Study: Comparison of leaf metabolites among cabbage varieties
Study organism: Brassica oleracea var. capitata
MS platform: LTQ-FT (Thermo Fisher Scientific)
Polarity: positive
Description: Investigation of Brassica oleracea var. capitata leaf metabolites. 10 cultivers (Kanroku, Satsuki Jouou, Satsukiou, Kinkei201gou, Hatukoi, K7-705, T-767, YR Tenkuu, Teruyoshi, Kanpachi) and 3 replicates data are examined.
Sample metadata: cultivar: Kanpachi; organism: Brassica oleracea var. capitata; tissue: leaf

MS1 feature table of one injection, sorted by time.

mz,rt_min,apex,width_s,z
378.017,16.22,4.8e3,43,-
224.185,16.27,1.5e4,31,-
541.280,16.27,1.5e4,48,-
355.039,16.30,1.8e4,9,-
199.029,16.30,1.0e4,27,-
379.043,16.30,5.7e3,11,-
142.097,16.30,5.6e3,21,-
172.133,16.30,4.3e3,22,-
379.029,16.34,8.6e3,37,-
540.622,16.34,5.2e3,33,-
308.000,16.37,1.1e4,66,-
380.037,16.40,1.3e4,53,-
448.190,16.40,1.1e4,9,-
469.353,16.43,4.1e4,19,-
143.118,16.43,6.4e3,47,-
448.193,16.46,4.0e4,9,-
163.123,16.46,9.8e3,9,-
1104.705,16.46,7.3e3,28,-
1118.763,16.46,4.8e3,29,-
376.021,16.46,4.7e3,9,-
987.462,16.54,3.3e4,14,2
324.207,16.54,9.7e3,16,-
819.413,16.54,7.6e3,16,-
235.173,16.54,6.9e3,95,-
207.159,16.54,6.3e3,30,-
425.066,16.57,1.3e4,7,-
496.053,16.57,9.5e3,7,-
380.041,16.57,7.7e3,43,-
266.232,16.61,4.5e4,117,-
963.376,16.61,3.8e4,14,1
709.198,16.61,1.8e4,9,-
733.155,16.61,1.6e4,9,-
726.190,16.61,1.5e4,11,-
372.126,16.61,1.2e4,14,-
308.000,16.61,9.3e3,16,-
382.029,16.64,1.7e4,33,-
964.321,16.64,8.0e3,9,-
236.185,16.64,7.2e3,9,-
224.185,16.67,1.7e4,39,-
294.264,16.67,1.2e4,88,-
633.202,16.70,2.5e4,12,-
381.035,16.70,2.2e4,16,-
609.236,16.70,5.4e3,52,-
1139.650,16.75,1.2e4,24,-
198.185,16.75,1.1e4,10,-
223.534,16.75,6.2e3,14,-
540.946,16.78,3.6e4,106,-
308.000,16.78,1.3e4,104,-
195.087,16.78,9.2e3,33,-
834.910,16.78,5.9e3,12,-
378.040,16.81,3.3e4,12,-
812.418,16.81,9.8e3,75,-
818.368,16.81,5.9e3,17,-
235.176,16.84,4.3e4,35,-
382.029,16.84,1.8e4,23,-
1146.753,16.84,1.2e4,14,-
470.357,16.87,1.6e4,24,-
540.923,16.87,5.5e3,17,-
811.440,16.87,5.1e3,13,-
1124.680,16.90,3.8e4,26,1
551.351,16.90,2.5e4,14,-
610.273,16.90,1.7e4,38,-
324.207,16.94,1.0e4,99,-
354.191,16.99,4.4e4,9,-
300.201,16.99,3.9e4,8,-
495.114,16.99,1.3e4,73,-
610.295,16.99,1.2e4,24,-
531.197,17.05,4.3e4,7,-
142.097,17.05,1.2e4,24,-
818.913,17.08,2.4e4,7,-
1495.759,17.08,2.0e4,69,-
206.097,17.08,1.5e4,7,-
1102.623,17.08,1.3e4,37,-
223.534,17.11,1.6e4,27,-
205.092,17.11,1.4e4,9,-
670.155,17.11,1.4e4,10,-
391.284,17.13,1.1e4,41,-
266.232,17.17,4.4e4,30,-
449.067,17.21,4.6e4,9,-
1034.445,17.21,2.0e4,11,2
198.185,17.21,1.3e4,17,-
914.156,17.24,3.6e4,9,-
1057.341,17.24,3.1e4,11,1
483.106,17.24,2.7e4,12,-
834.199,17.24,2.7e4,9,-
555.052,17.24,2.1e4,11,-
382.029,17.24,1.4e4,9,-
1074.368,17.24,1.3e4,16,-
195.087,17.24,5.8e3,14,-
376.042,17.28,3.5e4,103,-
544.014,17.28,3.1e4,14,-
381.035,17.31,2.4e4,15,-
1118.643,17.34,1.5e4,50,-
1123.598,17.38,5.1e3,28,-
469.353,17.43,3.6e4,13,-
1147.757,17.43,1.3e4,19,-
1121.732,17.43,1.2e4,23,-
541.281,17.46,1.4e4,26,-
198.185,17.49,1.2e4,41,-
267.236,17.49,8.4e3,19,-
1101.735,17.49,7.2e3,22,-
811.401,17.53,1.9e4,29,-
143.118,17.56,7.5e3,31,-
142.097,17.56,6.4e3,13,-
309.997,17.60,1.3e4,92,-
290.149,17.65,3.6e4,9,-
685.270,17.65,3.0e4,7,-
381.035,17.65,2.2e4,11,-
402.191,17.65,1.9e4,9,-
495.113,17.65,8.8e3,13,-
319.151,17.68,3.5e4,9,-
493.117,17.68,1.1e4,13,-
195.087,17.68,8.3e3,11,-
381.028,17.68,6.4e3,32,-
378.016,17.68,3.6e3,20,-
876.259,17.72,2.5e4,8,-
399.165,17.72,1.9e4,8,-
224.185,17.72,1.8e4,41,-
810.453,17.72,8.1e3,56,-
811.878,17.72,7.8e3,82,-
381.035,17.75,2.2e4,17,-
223.535,17.75,8.4e3,49,-
195.088,17.75,7.2e3,15,-
657.265,17.82,6.2e3,17,-
818.372,17.82,5.5e3,17,-
540.946,17.86,4.0e4,64,-
610.274,17.90,1.4e4,9,-
1121.731,17.90,9.7e3,29,-
1101.767,17.90,5.8e3,15,-
566.207,17.93,3.6e4,8,-
382.029,17.93,1.6e4,22,-
531.170,17.93,1.5e4,10,-
1119.648,17.93,1.1e4,59,-
1140.656,17.93,8.8e3,15,-
810.843,17.93,4.1e3,15,-
607.264,17.96,1.4e4,31,-
249.087,17.96,1.4e4,8,-
612.289,17.96,7.9e3,68,-
470.357,18.00,2.1e4,59,-
142.097,18.00,7.6e3,31,-
811.901,18.03,1.4e4,55,-
613.210,18.03,6.8e3,22,-
540.927,18.03,6.1e3,22,-
469.339,18.03,5.8e3,28,-
611.276,18.08,6.4e3,20,-
469.347,18.08,5.7e3,20,-
469.353,18.11,3.9e4,62,-
1146.753,18.11,2.0e4,36,1
407.105,18.15,2.4e4,8,-
551.351,18.15,2.1e4,23,-
249.206,18.15,1.8e4,41,-
239.212,18.15,6.7e3,21,-
378.017,18.15,5.4e3,21,-
344.133,18.18,3.0e4,9,-
386.041,18.21,4.8e4,7,-
223.538,18.21,7.6e3,19,-
249.206,18.24,1.4e4,10,-
1123.599,18.24,6.9e3,36,-
1120.644,18.24,5.5e3,29,-
355.100,18.27,3.0e4,12,-
495.114,18.27,8.1e3,22,-
356.134,18.32,3.0e4,8,-
198.185,18.32,1.1e4,23,-
339.114,18.32,1.1e4,10,-
947.380,18.35,1.6e4,10,-
355.094,18.35,1.3e4,13,-
199.029,18.38,1.3e4,84,-
380.040,18.38,8.5e3,19,-
610.306,18.41,8.8e3,51,-
810.954,18.41,6.6e3,54,-
441.099,18.43,2.1e4,7,-
249.206,18.43,1.8e4,26,-
541.281,18.43,1.6e4,18,-
1102.739,18.43,7.6e3,31,-
527.126,18.46,4.7e4,8,-
876.259,18.46,2.6e4,8,-
344.116,18.46,1.5e4,11,-
391.284,18.46,1.3e4,82,-
406.164,18.49,3.7e4,27,-
376.042,18.49,3.3e4,18,-
1139.652,18.49,1.8e4,10,-
610.274,18.49,1.5e4,31,-
195.087,18.49,1.1e4,56,-
308.000,18.57,1.1e4,13,-
224.185,18.60,1.8e4,29,-
540.592,18.60,5.6e3,25,-
316.211,18.64,2.0e4,9,-
142.097,18.64,9.9e3,24,-
1049.452,18.69,1.9e4,13,2
991.203,18.72,4.5e4,11,-
1087.352,18.72,4.3e4,13,1
479.072,18.75,7.0e3,18,-
249.205,18.82,1.4e4,15,-
308.000,18.82,1.4e4,18,-
1120.646,18.85,7.6e3,17,-
1124.603,18.85,6.4e3,20,-
469.353,18.90,3.5e4,30,-
818.914,18.90,1.8e4,48,-
382.029,18.90,1.7e4,21,-
224.185,18.97,1.5e4,13,-
387.118,18.97,1.3e4,11,-
1118.764,18.97,8.5e3,41,-
811.875,18.97,5.2e3,28,-
487.192,19.00,3.1e4,8,-
811.902,19.00,1.2e4,26,-
470.165,19.03,2.8e4,10,-
1495.764,19.03,1.2e4,17,-
381.035,19.07,2.5e4,30,-
332.169,19.07,2.2e4,9,-
332.164,19.07,2.2e4,9,-
308.000,19.07,1.3e4,33,-
874.250,19.10,2.7e4,9,-
810.453,19.10,9.0e3,85,-
495.113,19.15,1.3e4,27,-
379.043,19.15,9.7e3,27,-
609.234,19.15,7.2e3,22,-
309.997,19.18,9.1e3,13,-
378.016,19.18,3.7e3,25,-
432.280,19.21,4.0e4,6,-
540.946,19.21,2.9e4,15,-
224.185,19.21,1.5e4,10,-
1104.704,19.21,1.1e4,46,-
1123.599,19.21,9.7e3,29,-
469.338,19.21,5.2e3,24,-
382.029,19.25,1.9e4,35,-
469.360,19.25,5.5e3,15,-
469.353,19.28,4.2e4,14,-
381.035,19.28,2.5e4,9,-
1121.731,19.28,1.3e4,26,-
310.162,19.31,3.4e4,10,-
1003.976,19.31,1.2e4,6,-
834.908,19.31,6.8e3,17,-
404.152,19.36,2.3e4,21,-
310.168,19.36,1.9e4,8,-
612.288,19.36,9.8e3,14,-
377.046,19.39,9.1e3,10,-
381.035,19.42,2.0e4,10,-
223.532,19.42,9.4e3,17,-
142.097,19.42,9.1e3,26,-
387.191,19.46,2.4e4,8,-
1146.754,19.46,2.4e4,10,-
224.185,19.46,2.2e4,22,-
515.223,19.46,1.7e4,8,-
812.418,19.46,1.0e4,46,-
818.369,19.46,7.1e3,24,-
657.264,19.49,8.0e3,13,-
613.126,19.53,2.1e4,11,-
198.185,19.53,1.2e4,32,-
195.087,19.53,8.6e3,50,-
1101.734,19.53,7.3e3,15,-
1119.766,19.53,6.7e3,13,-
611.263,19.58,5.0e3,15,-
236.172,19.58,4.4e3,20,-
1119.649,19.61,1.3e4,78,-
1102.620,19.61,8.0e3,60,-
142.097,19.64,9.4e3,9,-
322.090,19.68,1.9e4,19,-
249.206,19.68,1.8e4,26,-
541.281,19.68,1.6e4,72,-
609.233,19.68,7.8e3,19,-
381.035,19.71,2.4e4,20,-
818.396,19.71,7.2e3,13,-
199.029,19.71,7.1e3,15,-
1118.765,19.71,6.2e3,28,-
1123.601,19.71,4.2e3,17,-
339.118,19.75,2.7e4,13,-
476.306,19.75,2.3e4,7,-
224.185,19.75,2.0e4,30,-
239.211,19.75,8.0e3,13,-
469.338,19.75,7.1e3,28,-
382.029,19.80,1.8e4,15,-
380.037,19.80,1.5e4,59,-
294.264,19.80,1.0e4,50,-
930.366,19.83,2.2e4,15,-
339.111,19.83,7.0e3,9,-
267.236,19.83,5.7e3,19,-
494.147,19.86,1.6e4,13,-
199.029,19.86,9.7e3,19,-
834.408,19.86,9.4e3,13,-
379.043,19.86,8.9e3,63,-
556.105,19.89,4.8e4,11,-
309.997,19.89,1.3e4,82,-
810.955,19.89,8.0e3,86,-
142.097,19.93,1.0e4,15,-
818.369,19.93,5.3e3,21,-
487.192,19.96,4.5e4,11,-
470.165,19.96,4.1e4,11,-
382.029,19.96,2.0e4,17,-
1140.656,19.96,1.2e4,23,-
495.114,20.01,1.0e4,48,-
249.206,20.05,1.7e4,21,-
612.288,20.05,8.8e3,76,-
1118.764,20.05,8.2e3,22,-
610.305,20.05,7.2e3,87,-
531.110,20.08,3.5e4,8,-
819.414,20.08,9.3e3,11,-
444.201,20.15,4.9e4,8,-
378.039,20.15,4.3e4,241,-
339.107,20.15,3.2e4,9,-
812.420,20.15,1.2e4,17,-
239.212,20.15,6.4e3,17,-
377.046,20.23,9.2e3,37,-
540.929,20.26,8.4e3,22,-
811.440,20.26,6.8e3,87,-
382.029,20.30,1.7e4,11,-
376.021,20.30,6.3e3,17,-
540.946,20.36,4.0e4,138,-
1124.598,20.36,5.9e3,21,-
772.266,20.40,2.4e4,11,-
541.273,20.40,8.4e3,13,-
551.852,20.45,1.7e4,53,-
341.131,20.45,1.4e4,11,-
540.604,20.45,1.0e4,22,-
251.083,20.48,3.9e4,9,-
251.081,20.48,2.3e4,9,-
438.134,20.48,1.8e4,8,-
249.206,20.48,1.5e4,57,-
142.097,20.48,1.1e4,19,-
377.048,20.48,6.1e3,13,-
611.299,20.48,4.7e3,22,-
195.087,20.52,1.0e4,59,-
308.002,20.55,7.3e3,22,-
1119.768,20.55,7.1e3,18,-
506.238,20.58,2.1e4,9,-
224.185,20.58,1.9e4,45,-
199.029,20.58,1.0e4,29,-
294.264,20.62,9.3e3,29,-
207.159,20.62,9.1e3,20,-
142.097,20.62,8.6e3,16,-
235.193,20.62,4.4e3,17,-
382.029,20.66,1.9e4,22,-
438.124,20.66,7.1e3,15,-
726.358,20.70,1.2e4,53,-
812.416,20.73,8.4e3,18,-
1140.655,20.73,8.2e3,22,-
378.017,20.73,7.2e3,17,-
418.019,20.76,4.8e4,9,-
418.011,20.76,4.3e4,7,-
855.255,20.76,3.1e4,9,-
1104.704,20.76,1.0e4,31,-
551.351,20.79,2.4e4,23,-
611.263,20.79,6.8e3,27,-
641.270,20.82,1.4e4,161,-
607.264,20.90,1.0e4,20,-
376.020,20.90,6.6e3,14,-
495.114,20.97,1.8e4,41,-
1123.598,20.97,7.3e3,68,-
223.531,21.00,7.8e3,24,-
378.017,21.00,5.7e3,17,-
437.157,21.03,2.1e4,13,-
202.087,21.03,1.3e4,13,-
324.207,21.03,8.1e3,25,-
839.215,21.07,3.9e4,9,1
235.173,21.07,5.0e3,29,-
1110.365,21.12,3.0e4,16,-
1118.796,21.12,5.9e3,24,-
556.166,21.15,4.9e4,8,-
394.113,21.15,2.8e4,9,-
379.029,21.15,1.1e4,53,-
469.339,21.15,9.3e3,94,-
142.097,21.15,9.1e3,19,-
377.047,21.15,8.3e3,17,-
202.089,21.18,4.6e4,10,-
199.029,21.21,1.1e4,55,-
294.264,21.21,9.7e3,13,-
266.232,21.24,4.7e4,253,-
266.227,21.24,8.2e3,103,-
611.263,21.24,5.5e3,22,-
496.117,21.24,5.4e3,19,-
737.228,21.28,3.7e4,9,-
811.401,21.28,2.5e4,86,2
610.274,21.33,2.1e4,75,-
1495.761,21.33,1.6e4,30,-
142.097,21.33,8.9e3,35,-
540.604,21.36,1.1e4,13,-
810.453,21.43,8.7e3,101,-
612.289,21.47,8.2e3,77,-
266.232,21.50,4.5e4,13,-
224.185,21.50,1.4e4,21,-
609.234,21.50,8.3e3,99,-
212.118,21.55,2.8e4,11,-
391.283,21.55,8.5e3,50,-
223.533,21.55,8.2e3,32,-
446.291,21.58,1.3e4,16,-
198.185,21.58,1.2e4,18,-
610.305,21.58,8.3e3,108,-
223.530,21.61,1.2e4,36,-
376.020,21.61,5.9e3,17,-
348.158,21.64,2.7e4,8,-
1118.764,21.64,1.1e4,106,-
810.347,21.64,7.4e3,28,-
249.206,21.71,1.9e4,47,-
377.046,21.71,8.2e3,11,-
381.030,21.71,7.4e3,59,-
540.946,21.74,4.7e4,41,-
1123.595,21.74,6.3e3,15,-
380.038,21.79,1.5e4,32,-
379.043,21.79,8.5e3,41,-
811.438,21.82,6.1e3,20,-
374.144,21.86,1.3e4,8,-
